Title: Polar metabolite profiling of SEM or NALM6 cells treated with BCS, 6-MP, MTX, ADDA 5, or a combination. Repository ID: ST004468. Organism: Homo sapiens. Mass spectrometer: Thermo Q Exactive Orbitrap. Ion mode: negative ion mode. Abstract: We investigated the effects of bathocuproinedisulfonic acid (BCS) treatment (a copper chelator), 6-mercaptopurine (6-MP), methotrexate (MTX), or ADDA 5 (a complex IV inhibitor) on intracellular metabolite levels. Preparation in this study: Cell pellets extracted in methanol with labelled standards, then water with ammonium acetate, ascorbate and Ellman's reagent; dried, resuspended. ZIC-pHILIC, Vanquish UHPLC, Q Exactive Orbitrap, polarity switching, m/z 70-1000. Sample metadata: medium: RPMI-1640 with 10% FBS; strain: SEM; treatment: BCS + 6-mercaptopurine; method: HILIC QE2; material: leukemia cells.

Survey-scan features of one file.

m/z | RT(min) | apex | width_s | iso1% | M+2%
96.970 | 8.60 | 9.4e5 | 19 | - | -
320.063 | 8.60 | 9.4e5 | 11 | - | -
249.025 | 8.60 | 9.4e5 | 13 | - | -
378.037 | 8.60 | 5.7e5 | 12 | - | -
361.022 | 8.60 | 3.6e5 | 12 | - | -
401.057 | 8.60 | 3.2e5 | 8 | - | -
365.043 | 8.60 | 3.1e5 | 7 | - | -
408.047 | 8.60 | 2.9e5 | 12 | - | -
349.021 | 8.60 | 2.5e5 | 4 | - | -
315.017 | 8.60 | 2.5e5 | 9 | - | -
304.068 | 8.60 | 2.3e5 | 4 | - | -
242.177 | 8.60 | 2.2e5 | 4 | - | -
296.015 | 8.60 | 2.2e5 | 11 | - | -
422.004 | 8.60 | 2.1e5 | 10 | - | -
512.090 | 8.60 | 2.1e5 | 4 | - | -
232.047 | 8.60 | 2.0e5 | 4 | - | -
85.029 | 8.63 | 2.0e6 | 16 | - | -
379.033 | 8.63 | 1.8e6 | 13 | 9 | 2
145.004 | 8.63 | 1.2e6 | 15 | - | -
200.021 | 8.63 | 6.2e5 | 12 | - | -
98.967 | 8.63 | 4.8e5 | 13 | - | -
293.041 | 8.63 | 3.8e5 | 13 | - | -
72.017 | 8.63 | 3.3e5 | 7 | - | -
140.984 | 8.63 | 2.6e5 | 7 | - | -
275.041 | 8.63 | 2.6e5 | 9 | - | -
408.060 | 8.63 | 2.3e5 | 9 | - | -
439.074 | 8.63 | 2.1e5 | 9 | - | -
287.022 | 8.63 | 2.0e5 | 10 | - | -
586.993 | 8.65 | 2.7e5 | 12 | 19 | -
192.024 | 8.65 | 2.7e6 | 15 | - | -
145.028 | 8.65 | 1.4e6 | 7 | - | -
409.043 | 8.65 | 1.0e6 | 12 | - | -
148.023 | 8.65 | 7.8e5 | 16 | - | -
144.997 | 8.65 | 7.3e5 | 15 | - | -
134.047 | 8.65 | 5.4e5 | 12 | - | -
406.044 | 8.65 | 5.4e5 | 10 | - | -
405.029 | 8.65 | 4.3e5 | 10 | - | -
281.028 | 8.65 | 3.6e5 | 10 | 9 | -
276.987 | 8.65 | 2.8e5 | 3 | - | -
352.053 | 8.65 | 2.1e5 | 4 | - | -
